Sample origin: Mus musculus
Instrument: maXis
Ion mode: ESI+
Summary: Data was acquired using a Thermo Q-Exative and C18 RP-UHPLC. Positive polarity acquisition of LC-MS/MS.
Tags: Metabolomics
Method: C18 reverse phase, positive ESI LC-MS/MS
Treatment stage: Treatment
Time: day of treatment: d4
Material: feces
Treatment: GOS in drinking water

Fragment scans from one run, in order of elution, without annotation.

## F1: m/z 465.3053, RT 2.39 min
95.058   16; 100.074   50; 107.048   15; 130.084   51; 136.037   21; 136.073   23;
171.148   71; 179.077   15; 182.010   16; 197.160   15; 201.160   35; 221.132   22;
240.069   16; 244.058   65; 256.126   16; 322.109   16; 331.148   21; 349.210   20;
351.112   17; 367.176   16; 463.193   18; 465.303   100

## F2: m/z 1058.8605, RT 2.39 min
98.062   10; 138.054   11; 165.075   37; 166.079   10; 181.061   27; 199.071   23;
200.094   10; 217.082   13; 263.054   23; 298.106   30; 310.078   39; 311.078   11;
316.114   78; 328.083   12; 351.936   8; 427.117   15; 514.391   8; 515.198   100;
516.203   19; 527.176   16; 718.282   18; 719.287   9

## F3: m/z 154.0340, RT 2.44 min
89.035   4; 91.053   6; 97.119   4; 101.041   7; 104.047   4; 108.080   3;
110.031   3; 111.017   4; 116.046   3; 117.057   14; 120.025   4; 124.023   3;
128.048   100; 129.000   3; 129.049   6; 130.064   17; 132.043   4; 135.032   4;
135.069   3; 135.944   3; 145.053   5; 146.061   37

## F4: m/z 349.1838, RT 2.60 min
86.094   21; 96.044   12; 107.047   24; 107.080   11; 110.069   21; 120.080   18;
129.102   18; 136.079   18; 137.094   13; 140.014   12; 154.160   14; 167.072   17;
171.008   13; 185.053   17; 188.107   15; 190.050   17; 193.101   20; 200.023   12;
207.132   12; 247.096   17; 269.073   19; 349.182   100

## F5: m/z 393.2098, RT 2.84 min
106.064   9; 116.068   12; 120.079   17; 130.051   13; 136.074   17; 151.047   10;
162.095   13; 168.039   9; 176.069   10; 197.132   13; 203.060   12; 207.109   9;
231.084   9; 233.131   16; 248.148   13; 280.142   9; 285.095   11; 306.083   9;
316.183   9; 321.070   11; 333.115   9; 393.209   100

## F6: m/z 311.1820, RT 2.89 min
81.032   17; 110.056   17; 110.072   26; 116.048   17; 130.066   33; 138.054   25;
146.057   23; 152.069   16; 161.038   18; 166.087   17; 168.044   28; 174.055   22;
185.059   16; 201.062   18; 229.075   18; 238.114   20; 263.165   51; 288.930   18;
293.173   49; 294.175   26; 294.923   32; 311.180   100

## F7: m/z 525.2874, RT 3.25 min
116.068   16; 120.081   16; 130.062   13; 154.086   11; 156.074   14; 162.055   12;
162.095   13; 166.053   12; 169.134   11; 175.111   11; 177.055   11; 180.129   11;
199.119   13; 204.084   11; 213.164   17; 215.082   14; 259.097   11; 267.166   12;
353.195   11; 447.178   19; 448.181   11; 525.287   100

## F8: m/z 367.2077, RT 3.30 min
84.081   23; 103.057   18; 107.049   23; 120.080   45; 129.068   18; 131.083   21;
136.058   19; 144.082   18; 163.044   19; 183.118   20; 193.125   27; 195.076   22;
207.042   17; 207.113   39; 230.118   22; 239.023   20; 307.130   22; 313.213   20;
331.160   22; 365.152   20; 365.185   19; 367.207   100

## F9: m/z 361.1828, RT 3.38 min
107.051   7; 110.073   9; 116.069   9; 133.041   5; 136.074   8; 137.060   10;
146.041   5; 148.051   6; 157.103   6; 163.146   9; 164.069   6; 175.113   5;
177.055   9; 181.048   5; 201.051   5; 201.114   5; 225.102   5; 289.161   100;
290.163   16; 303.175   6; 359.199   5; 361.181   44

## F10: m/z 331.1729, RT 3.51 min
80.051   4; 98.098   6; 107.059   4; 116.067   5; 120.082   4; 129.102   4;
133.097   4; 146.060   5; 162.897   4; 172.089   5; 177.054   4; 193.106   5;
198.080   5; 215.117   4; 238.093   4; 246.119   5; 259.037   5; 259.151   100;
260.153   16; 261.159   9; 282.111   5; 331.172   70

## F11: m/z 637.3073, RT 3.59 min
116.070   47; 120.082   53; 187.145   18; 216.087   22; 218.100   17; 229.154   17;
234.099   15; 236.112   20; 244.083   22; 261.164   13; 263.139   89; 311.163   14;
313.179   16; 323.159   15; 329.170   100; 330.173   24; 331.081   24; 331.182   18;
346.196   21; 357.164   48; 504.233   16; 505.230   14

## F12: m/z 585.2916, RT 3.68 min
108.044   7; 116.071   7; 120.045   3; 120.080   10; 122.060   9; 124.039   3;
126.055   7; 138.055   25; 144.102   4; 148.038   4; 166.051   100; 167.052   6;
170.117   3; 181.099   5; 210.077   4; 251.140   10; 263.139   3; 295.165   24;
296.169   5; 541.261   10; 583.380   4; 585.290   26

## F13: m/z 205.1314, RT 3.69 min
107.049   83; 115.055   28; 159.038   42; 162.031   26; 164.028   27; 165.069   44;
166.041   43; 170.032   29; 171.040   59; 176.029   28; 178.078   38; 179.037   43;
179.085   50; 180.043   100; 183.078   32; 184.990   24; 185.036   26; 187.005   27;
194.073   29; 197.060   24; 202.078   44; 203.082   32

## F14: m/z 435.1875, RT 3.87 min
91.056   8; 105.067   8; 139.083   8; 149.132   9; 166.090   8; 191.105   8;
201.056   8; 245.095   9; 249.116   8; 251.105   8; 276.160   8; 303.178   10;
345.152   8; 351.124   8; 352.180   8; 361.182   23; 362.183   10; 375.194   9;
378.085   9; 412.103   10; 433.205   12; 435.187   100

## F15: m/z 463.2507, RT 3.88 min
104.059   4; 110.072   5; 120.082   7; 129.103   3; 130.086   6; 135.082   4;
144.064   3; 147.112   3; 150.057   4; 156.078   7; 169.099   4; 192.102   4;
333.187   5; 346.109   4; 384.112   3; 391.230   100; 392.234   24; 393.231   4;
443.297   5; 448.342   3; 461.295   21; 463.251   88

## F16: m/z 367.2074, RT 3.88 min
84.052   18; 96.082   18; 97.080   18; 107.082   18; 109.055   20; 110.073   21;
125.082   28; 130.083   28; 142.075   19; 158.060   19; 159.041   19; 162.019   18;
166.085   20; 186.098   17; 194.096   21; 228.060   18; 269.142   18; 277.183   19;
279.084   17; 337.078   17; 365.194   20; 367.205   100

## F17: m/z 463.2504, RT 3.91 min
104.053   9; 107.047   9; 109.067   5; 119.089   6; 120.080   7; 133.029   8;
139.053   6; 150.060   9; 151.084   6; 156.079   9; 161.049   6; 192.103   7;
205.095   6; 228.069   8; 242.078   5; 289.149   6; 351.128   6; 391.229   100;
392.234   19; 450.175   11; 461.295   13; 463.251   63

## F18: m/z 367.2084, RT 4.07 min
81.044   22; 107.082   32; 134.094   34; 143.079   20; 145.065   23; 148.077   24;
162.017   22; 177.128   29; 227.142   27; 230.096   21; 233.044   20; 241.155   23;
250.061   19; 262.108   20; 276.197   40; 283.139   28; 303.203   26; 321.218   21;
351.057   20; 356.155   22; 365.189   31; 367.207   100

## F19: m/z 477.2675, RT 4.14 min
107.051   4; 120.080   5; 149.030   3; 151.119   3; 211.063   4; 229.074   5;
240.067   4; 247.083   5; 248.089   4; 289.161   3; 323.184   3; 351.184   9;
352.190   6; 369.193   9; 370.199   3; 371.208   3; 387.205   4; 405.245   100;
406.248   17; 451.162   4; 475.304   4; 477.265   84

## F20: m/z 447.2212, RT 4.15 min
136.074   11; 139.051   16; 145.027   10; 147.042   11; 148.063   11; 185.132   13;
253.084   14; 255.177   10; 263.105   10; 271.154   10; 317.154   11; 317.191   26;
326.149   11; 351.055   10; 351.178   15; 369.063   50; 375.199   100; 376.197   21;
387.072   39; 389.212   10; 445.255   10; 447.218   77

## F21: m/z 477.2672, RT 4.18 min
105.072   4; 120.080   4; 147.116   5; 175.122   4; 241.037   3; 253.084   5;
271.124   4; 315.165   4; 333.174   7; 347.203   4; 351.187   6; 352.186   10;
369.058   8; 405.245   79; 406.249   17; 407.251   6; 419.260   7; 433.152   6;
457.227   3; 459.274   3; 475.274   5; 477.267   100

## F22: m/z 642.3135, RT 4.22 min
137.061   4; 159.096   3; 177.058   4; 214.090   2; 251.142   2; 257.126   2;
263.140   3; 270.209   2; 271.082   2; 273.176   2; 298.109   2; 303.170   2;
354.217   2; 356.184   2; 362.166   2; 377.200   2; 407.218   2; 466.660   2;
507.086   2; 639.345   3; 639.447   2; 642.314   100

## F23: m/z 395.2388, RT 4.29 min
95.087   16; 109.100   20; 123.082   23; 129.068   23; 131.070   17; 133.101   19;
151.120   16; 157.101   24; 161.129   18; 171.107   20; 173.095   25; 175.075   17;
217.115   18; 234.118   17; 269.932   22; 291.117   17; 295.055   20; 342.235   18;
361.277   17; 365.227   17; 380.257   17; 395.240   100

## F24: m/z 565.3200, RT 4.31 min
96.046   5; 133.028   5; 152.062   5; 171.114   4; 177.055   12; 182.080   5;
226.165   5; 234.147   5; 259.109   5; 259.168   7; 290.151   5; 307.124   4;
309.196   6; 311.175   7; 351.130   5; 411.215   5; 470.280   9; 493.297   58;
494.303   19; 547.341   5; 563.354   18; 565.320   100

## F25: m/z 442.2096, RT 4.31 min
109.064   20; 124.079   16; 137.061   100; 137.138   16; 154.155   18; 157.099   31;
161.095   18; 177.057   37; 179.070   54; 201.057   36; 250.142   61; 251.148   20;
267.166   26; 291.064   19; 293.215   18; 315.138   22; 323.091   99; 324.094   15;
346.180   16; 372.259   21; 378.098   17; 422.156   19

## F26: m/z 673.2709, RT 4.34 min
116.070   20; 137.056   32; 145.029   17; 147.045   23; 147.075   15; 181.051   19;
263.138   19; 293.209   21; 327.112   14; 347.175   14; 355.135   18; 367.153   14;
383.115   19; 443.227   15; 466.673   15; 543.202   19; 589.308   20; 670.297   15;
671.249   14; 671.327   17; 671.381   18; 673.273   100

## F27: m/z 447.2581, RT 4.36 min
83.050   3; 110.073   3; 120.079   2; 121.087   2; 124.073   3; 131.082   2;
137.046   2; 140.110   3; 145.030   2; 145.099   3; 159.115   2; 160.096   3;
177.055   3; 262.118   2; 279.240   2; 311.156   2; 317.191   2; 375.234   100;
376.238   19; 377.240   5; 445.257   5; 447.258   86

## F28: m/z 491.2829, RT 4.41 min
133.064   4; 137.042   3; 145.101   4; 173.131   3; 182.083   5; 187.113   5;
211.148   3; 227.180   4; 229.075   7; 247.089   6; 293.210   4; 312.197   3;
323.162   3; 351.183   12; 361.213   3; 369.195   13; 387.199   4; 419.261   89;
420.263   27; 421.261   5; 489.318   6; 491.281   100

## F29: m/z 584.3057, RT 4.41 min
120.080   43; 147.045   61; 182.081   29; 183.092   21; 204.100   35; 259.109   100;
260.109   26; 273.158   21; 277.159   20; 292.206   24; 295.159   32; 304.153   20;
305.156   29; 323.156   24; 424.214   31; 425.173   32; 438.234   54; 439.233   33;
443.184   32; 452.211   28; 581.354   26; 582.370   22

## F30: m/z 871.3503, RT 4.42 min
110.077   3; 137.056   4; 147.113   4; 167.077   4; 175.119   3; 177.057   3;
207.140   3; 243.116   3; 250.146   3; 251.125   4; 254.158   3; 389.204   3;
402.853   3; 413.204   3; 439.186   3; 444.161   3; 495.175   3; 762.321   3;
856.334   4; 869.336   5; 869.454   4; 871.351   100

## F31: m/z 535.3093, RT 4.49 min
84.078   3; 107.045   4; 130.087   3; 139.116   3; 150.090   5; 153.039   3;
177.015   4; 224.064   3; 296.105   3; 315.164   3; 323.091   3; 391.115   3;
405.247   3; 429.230   4; 447.243   4; 463.287   69; 464.292   21; 465.248   3;
533.304   6; 533.315   3; 533.371   8; 535.309   100

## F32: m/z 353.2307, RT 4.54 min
105.070   18; 109.100   9; 117.069   11; 119.083   11; 135.047   8; 135.082   9;
137.071   9; 145.099   11; 147.153   8; 165.129   8; 171.116   12; 175.113   9;
210.141   11; 212.151   8; 223.130   9; 233.156   11; 237.086   9; 241.073   9;
247.096   10; 320.146   11; 351.211   19; 353.228   100

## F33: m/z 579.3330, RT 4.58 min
88.036   3; 137.050   5; 145.027   4; 148.076   3; 165.061   3; 177.053   5;
223.122   4; 224.120   4; 387.163   4; 407.159   3; 443.184   5; 480.277   6;
497.294   5; 507.314   46; 508.315   10; 509.323   4; 527.307   4; 532.751   3;
561.317   4; 577.301   4; 577.332   8; 579.334   100

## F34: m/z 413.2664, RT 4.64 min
95.050   9; 105.065   11; 109.105   9; 134.064   9; 137.022   9; 138.097   9;
145.102   15; 159.114   11; 173.092   10; 175.149   9; 184.091   11; 195.097   9;
202.106   15; 277.215   9; 286.126   10; 334.038   9; 336.247   10; 346.032   12;
393.216   12; 395.287   9; 411.234   16; 413.263   100

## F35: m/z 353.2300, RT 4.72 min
105.068   11; 119.087   9; 120.080   7; 131.083   8; 143.089   6; 145.100   8;
149.098   7; 161.133   16; 169.101   9; 171.116   8; 185.132   6; 197.135   6;
199.145   6; 227.181   7; 229.072   6; 241.113   7; 269.105   7; 270.109   6;
287.117   6; 351.179   7; 351.214   8; 353.229   100

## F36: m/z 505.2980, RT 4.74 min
121.063   4; 121.100   3; 147.044   3; 159.118   4; 177.019   9; 195.029   5;
196.031   2; 271.061   6; 272.063   3; 297.075   7; 335.245   2; 339.264   3;
355.261   3; 433.276   90; 434.280   16; 435.287   6; 462.299   2; 490.332   2;
502.307   5; 503.294   3; 503.323   3; 505.296   100

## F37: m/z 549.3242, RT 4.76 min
95.083   3; 119.087   3; 120.080   4; 137.060   3; 143.084   3; 163.155   3;
169.098   2; 177.056   4; 351.181   2; 355.261   3; 393.224   2; 395.286   3;
413.296   4; 419.260   3; 477.304   51; 478.304   19; 479.312   5; 529.311   3;
546.339   3; 547.323   10; 547.356   13; 549.323   100

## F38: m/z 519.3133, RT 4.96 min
81.073   1; 121.068   1; 130.089   1; 177.018   3; 197.128   3; 200.141   1;
215.117   3; 227.153   4; 271.058   2; 279.167   1; 310.179   2; 313.195   1;
328.203   3; 331.206   1; 371.233   1; 391.113   2; 447.292   81; 448.296   20;
449.296   4; 482.304   1; 517.346   3; 519.313   100

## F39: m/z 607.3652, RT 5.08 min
148.075   2; 158.102   2; 166.093   3; 177.053   2; 256.067   2; 289.153   5;
335.133   3; 335.185   2; 353.234   2; 355.260   2; 361.230   2; 398.727   2;
413.263   3; 508.282   2; 535.344   38; 535.426   2; 536.346   13; 545.352   2;
568.254   2; 605.375   3; 605.434   2; 607.365   100

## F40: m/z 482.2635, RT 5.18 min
135.078   4; 158.096   15; 160.075   5; 160.113   5; 169.136   6; 176.107   29;
177.112   3; 188.144   8; 245.165   8; 279.170   4; 289.191   22; 317.178   32;
318.181   8; 335.189   100; 336.193   30; 337.191   3; 339.184   4; 341.130   3;
353.200   44; 354.203   10; 355.200   6; 443.243   4

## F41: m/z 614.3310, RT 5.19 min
79.056   4; 110.071   4; 114.095   6; 119.086   6; 142.934   5; 161.982   4;
162.056   100; 163.056   23; 199.144   4; 206.044   25; 215.135   4; 224.053   8;
246.107   5; 253.194   5; 261.140   5; 310.222   5; 335.189   4; 337.245   5;
355.262   7; 430.257   5; 463.231   4; 503.272   4

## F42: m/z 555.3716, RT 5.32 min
103.075   14; 105.071   12; 109.100   7; 117.094   10; 131.070   52; 153.096   7;
164.104   7; 166.086   9; 187.152   9; 213.161   8; 277.091   26; 335.196   7;
339.263   7; 357.274   16; 385.110   9; 447.243   8; 455.311   100; 456.314   31;
457.321   8; 535.303   8; 537.258   7; 541.366   7

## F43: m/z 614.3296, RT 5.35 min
95.090   3; 97.061   4; 113.099   3; 147.047   4; 160.122   4; 162.055   100;
163.057   14; 164.034   4; 164.059   5; 188.028   4; 206.045   25; 224.058   13;
225.157   4; 281.044   3; 353.243   3; 355.266   5; 454.263   4; 465.256   4;
472.274   4; 489.293   4; 490.286   3; 571.255   4

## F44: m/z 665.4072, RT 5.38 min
123.120   2; 149.064   2; 152.108   2; 204.092   2; 266.189   2; 355.266   3;
425.134   2; 439.177   2; 447.246   2; 453.268   2; 471.279   11; 489.294   5;
567.202   2; 567.358   2; 569.248   4; 570.250   2; 587.254   2; 593.387   18;
594.390   7; 649.332   3; 663.419   3; 665.407   100

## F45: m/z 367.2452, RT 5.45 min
103.055   11; 119.090   10; 121.098   12; 137.050   10; 143.082   10; 149.129   11;
163.112   10; 199.144   13; 213.160   15; 227.026   11; 234.073   10; 235.038   11;
241.067   13; 250.936   10; 257.057   11; 263.084   10; 282.008   10; 316.026   12;
337.191   15; 365.224   10; 365.262   29; 367.245   100

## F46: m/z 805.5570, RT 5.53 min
357.275   1; 411.249   6; 412.250   2; 413.266   100; 414.269   30; 415.281   63;
416.284   16; 417.286   2

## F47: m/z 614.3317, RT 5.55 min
161.110   1; 161.130   2; 162.055   100; 163.059   12; 164.034   2; 164.057   2;
169.102   1; 199.147   2; 206.045   21; 207.047   3; 213.166   2; 224.057   6;
227.145   2; 227.177   1; 245.154   4; 255.211   2; 259.171   2; 273.185   1;
337.257   2; 355.263   27; 356.265   6; 357.273   1

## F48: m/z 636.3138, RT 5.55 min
93.072   2; 149.110   2; 177.051   3; 220.085   2; 220.179   2; 229.124   2;
246.038   100; 247.040   9; 248.045   4; 259.047   2; 371.198   2; 413.268   10;
414.272   4; 431.274   2; 462.326   2; 465.248   2; 497.284   2; 515.313   4;
539.312   2; 563.375   7; 617.380   2; 636.314   34

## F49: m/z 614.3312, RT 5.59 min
81.071   3; 131.072   3; 132.091   3; 149.125   4; 161.133   7; 162.055   100;
163.057   14; 180.102   4; 206.045   21; 207.049   4; 209.133   4; 213.161   5;
224.056   13; 225.056   7; 227.182   4; 273.184   4; 301.141   4; 337.257   3;
353.250   4; 355.262   30; 356.264   12; 471.275   4

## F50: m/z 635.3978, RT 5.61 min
147.121   1; 162.054   2; 163.112   1; 184.035   2; 246.038   68; 247.042   6;
248.047   1; 280.238   1; 323.213   1; 325.233   2; 337.235   7; 353.199   2;
355.226   1; 355.261   2; 371.217   1; 372.208   1; 413.268   10; 414.272   1;
563.376   27; 564.377   7; 565.381   2; 635.398   100

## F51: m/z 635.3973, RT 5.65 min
246.037   5; 247.041   1; 337.234   1; 413.263   1; 563.377   27; 564.380   7;
565.386   3; 635.397   100

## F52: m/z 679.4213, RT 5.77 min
130.055   4; 138.055   6; 173.131   7; 179.035   12; 231.208   5; 236.054   4;
256.174   9; 275.212   4; 299.093   18; 300.097   5; 327.127   5; 337.230   5;
355.265   4; 371.255   5; 391.255   4; 411.249   11; 412.256   7; 413.267   4;
445.234   7; 463.238   5; 677.409   8; 679.423   100

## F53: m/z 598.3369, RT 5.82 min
107.087   2; 128.050   2; 146.060   100; 147.063   13; 159.118   3; 161.131   3;
173.132   2; 190.050   25; 191.053   4; 199.148   3; 208.061   7; 213.164   2;
227.180   2; 245.154   4; 247.169   2; 261.186   2; 273.186   2; 337.252   3;
355.262   45; 356.265   13; 357.270   3; 373.277   2

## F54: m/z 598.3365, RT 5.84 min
128.049   8; 146.060   100; 147.062   10; 159.118   5; 162.055   25; 163.056   5;
190.050   38; 191.053   6; 199.148   4; 208.060   19; 209.067   4; 209.131   5;
211.147   5; 215.184   3; 245.153   8; 247.167   4; 337.254   4; 355.263   35;
356.266   15; 357.272   5; 373.276   5; 413.267   3

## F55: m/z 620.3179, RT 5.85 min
230.042   96; 231.046   13; 232.048   8; 269.934   11; 289.943   10; 290.929   10;
329.954   9; 331.952   19; 349.961   7; 351.960   11; 352.942   7; 393.971   23;
413.264   16; 413.976   18; 415.971   23; 455.984   21; 475.990   22; 477.989   40;
540.006   100; 541.007   10; 558.016   23; 620.318   57

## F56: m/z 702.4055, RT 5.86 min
116.071   7; 158.121   3; 169.134   4; 229.156   7; 243.148   3; 269.166   2;
287.175   14; 288.177   4; 297.158   3; 315.170   4; 333.180   100; 334.183   24;
335.186   5; 361.177   4; 402.239   3; 428.250   3; 430.232   3; 437.191   4;
446.264   5; 474.258   15; 475.258   4; 587.345   4

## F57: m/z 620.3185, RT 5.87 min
125.990   3; 230.043   100; 231.047   12; 289.946   3; 290.929   3; 291.939   3;
331.954   4; 333.952   3; 351.961   3; 393.971   6; 413.266   15; 413.978   6;
414.267   7; 415.973   7; 455.987   6; 475.993   10; 477.988   17; 540.004   35;
541.003   3; 558.017   9; 559.014   3; 620.319   37

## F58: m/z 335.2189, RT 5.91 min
105.066   16; 107.085   21; 108.080   13; 122.131   15; 123.083   15; 125.061   14;
129.016   13; 133.028   14; 136.936   13; 147.129   19; 151.074   32; 162.041   14;
167.098   14; 171.068   15; 178.070   14; 179.104   14; 181.105   14; 197.144   13;
200.978   14; 254.885   16; 267.091   15; 335.218   100

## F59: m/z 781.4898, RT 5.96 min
157.106   3; 165.130   3; 215.177   4; 243.174   3; 243.231   3; 261.184   4;
331.129   4; 335.218   5; 339.269   3; 355.266   7; 357.279   14; 371.256   6;
373.274   5; 374.273   4; 379.291   4; 391.276   4; 437.189   11; 438.193   4;
709.466   12; 710.485   5; 769.696   3; 781.489   100

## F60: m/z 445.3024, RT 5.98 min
107.083   3; 109.068   4; 131.068   3; 135.116   4; 147.118   4; 149.095   3;
153.097   5; 155.088   4; 159.117   5; 161.131   3; 173.091   3; 175.113   4;
189.126   5; 191.106   6; 201.097   4; 235.104   7; 306.278   9; 309.154   4;
371.238   3; 409.309   4; 427.292   4; 445.303   100

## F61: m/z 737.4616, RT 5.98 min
87.093   4; 93.043   4; 177.052   5; 202.169   5; 255.199   4; 273.181   4;
325.203   6; 333.182   6; 337.232   5; 351.189   7; 437.189   5; 493.851   4;
511.289   4; 562.996   4; 565.305   4; 597.480   4; 665.437   9; 666.444   10;
734.377   7; 735.378   4; 735.433   5; 737.464   100

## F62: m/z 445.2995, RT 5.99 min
123.117   6; 131.074   7; 147.113   6; 153.098   8; 159.119   7; 161.131   6;
171.117   7; 174.127   12; 175.110   6; 175.155   7; 187.155   6; 190.161   6;
191.111   10; 195.114   6; 235.106   9; 269.184   8; 306.278   8; 307.279   6;
324.361   6; 379.178   5; 427.295   8; 445.301   100

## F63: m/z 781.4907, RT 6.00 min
135.116   6; 147.115   5; 163.146   7; 215.176   5; 221.152   4; 309.253   5;
321.261   4; 325.245   5; 335.219   5; 339.266   8; 355.264   4; 357.278   100;
358.291   11; 361.292   6; 371.259   8; 374.284   4; 375.288   9; 387.223   5;
437.194   8; 438.192   7; 471.306   5; 781.492   66
